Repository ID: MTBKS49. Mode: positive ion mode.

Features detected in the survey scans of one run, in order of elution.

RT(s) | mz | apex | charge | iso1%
1056 | 112.087 | 2.4e1 | - | -
1057 | 677.357 | 2.5e1 | - | -
1057 | 782.417 | 2.3e1 | - | -
1059 | 956.615 | 2.8e1 | - | -
1060 | 342.257 | 4.9e1 | - | -
1062 | 124.085 | 3.0e1 | - | -
1062 | 929.540 | 2.4e1 | - | -
1062 | 236.960 | 3.7e1 | - | -
1063 | 956.594 | 2.7e1 | - | -
1063 | 822.442 | 2.6e1 | - | -
1069 | 275.893 | 9.9e1 | - | -
1069 | 276.892 | 9.3e1 | - | -
1069 | 283.854 | 8.3e1 | - | -
1069 | 642.633 | 7.6e1 | - | -
1069 | 100.752 | 6.3e1 | - | -
1069 | 653.625 | 6.3e1 | - | -
1069 | 727.591 | 5.8e1 | - | -
1070 | 156.990 | 9.6e1 | - | -
1070 | 146.956 | 5.6e1 | - | -
1070 | 102.507 | 8.9e1 | - | -
1070 | 195.991 | 8.6e1 | - | -
1070 | 112.969 | 7.0e1 | - | -
1070 | 266.884 | 6.5e1 | - | -
1070 | 496.731 | 6.4e1 | - | -
1070 | 238.892 | 4.8e1 | - | -
1070 | 179.991 | 4.4e1 | - | -
1071 | 155.968 | 9.6e1 | - | -
1071 | 109.969 | 8.4e1 | - | -
1071 | 110.976 | 8.4e1 | - | -
1071 | 496.237 | 8.1e1 | - | -
1071 | 211.427 | 2.4e1 | - | -
1072 | 126.969 | 1.0e2 | - | -
1072 | 271.887 | 6.5e1 | - | -
1072 | 152.973 | 3.8e1 | - | -
1072 | 165.982 | 3.3e1 | - | -
1072 | 200.969 | 2.9e1 | - | -
1072 | 123.967 | 2.8e1 | - | -
1072 | 166.952 | 2.5e1 | - | -
1073 | 149.988 | 9.8e1 | - | -
1073 | 110.954 | 6.6e1 | - | -
1073 | 177.054 | 3.5e1 | - | -
1073 | 109.966 | 6.5e1 | - | -
1073 | 281.852 | 5.7e1 | - | -
1074 | 201.977 | 6.6e1 | - | -
1074 | 149.023 | 3.1e1 | - | -
1074 | 188.973 | 2.9e1 | - | -
1074 | 165.986 | 3.3e1 | - | -
1074 | 361.795 | 3.2e1 | - | -
1074 | 412.771 | 3.1e1 | - | -
1075 | 158.002 | 6.3e1 | - | -
1075 | 230.873 | 3.7e1 | - | -
1075 | 271.883 | 6.5e1 | - | -
1075 | 122.965 | 4.4e1 | - | -
1075 | 260.873 | 4.0e1 | - | -
1075 | 242.884 | 3.9e1 | - | -
1076 | 147.935 | 9.3e1 | - | -
1076 | 299.872 | 5.3e1 | - | -
1076 | 489.708 | 2.5e1 | - | -
1076 | 213.880 | 2.7e1 | - | -
1077 | 366.791 | 3.7e1 | - | -
1077 | 349.801 | 2.9e1 | - | -
1077 | 250.853 | 4.4e1 | - | -
1077 | 133.973 | 3.9e1 | - | -
1078 | 289.878 | 6.2e1 | - | -
1078 | 303.868 | 6.2e1 | - | -
1078 | 330.790 | 5.3e1 | - | -
1078 | 380.829 | 4.5e1 | - | -
1078 | 407.763 | 4.3e1 | - | -
1078 | 133.977 | 3.7e1 | - | -
1078 | 365.783 | 3.4e1 | - | -
1078 | 177.053 | 3.4e1 | - | -
1078 | 291.879 | 3.3e1 | - | -
1078 | 136.459 | 3.3e1 | - | -
1078 | 402.772 | 3.0e1 | - | -
1079 | 483.698 | 4.0e1 | - | -
1079 | 473.690 | 2.8e1 | - | -
1079 | 218.864 | 2.7e1 | - | -
1079 | 418.784 | 2.6e1 | - | -
1079 | 280.880 | 2.4e1 | - | -
1079 | 263.862 | 9.6e1 | - | -
1079 | 363.782 | 8.9e1 | - | -
1079 | 408.780 | 7.1e1 | - | -
1079 | 114.277 | 3.6e1 | - | -
1079 | 142.244 | 2.9e1 | - | -
1079 | 160.967 | 2.7e1 | - | -
1080 | 408.773 | 8.1e1 | - | -
1080 | 114.222 | 5.6e1 | - | -
1080 | 401.756 | 3.9e1 | - | -
1080 | 476.685 | 3.8e1 | - | -
1080 | 477.686 | 3.6e1 | - | -
1080 | 604.611 | 3.5e1 | - | -
1080 | 565.634 | 2.7e1 | - | -
1080 | 568.637 | 2.5e1 | - | -
1080 | 244.866 | 8.6e1 | - | -
1080 | 149.933 | 8.1e1 | - | -
1080 | 131.973 | 5.6e1 | - | -
1080 | 275.876 | 5.4e1 | - | -
1080 | 264.870 | 3.7e1 | - | -
1080 | 165.984 | 2.4e1 | - | -
1081 | 255.852 | 6.6e1 | - | -
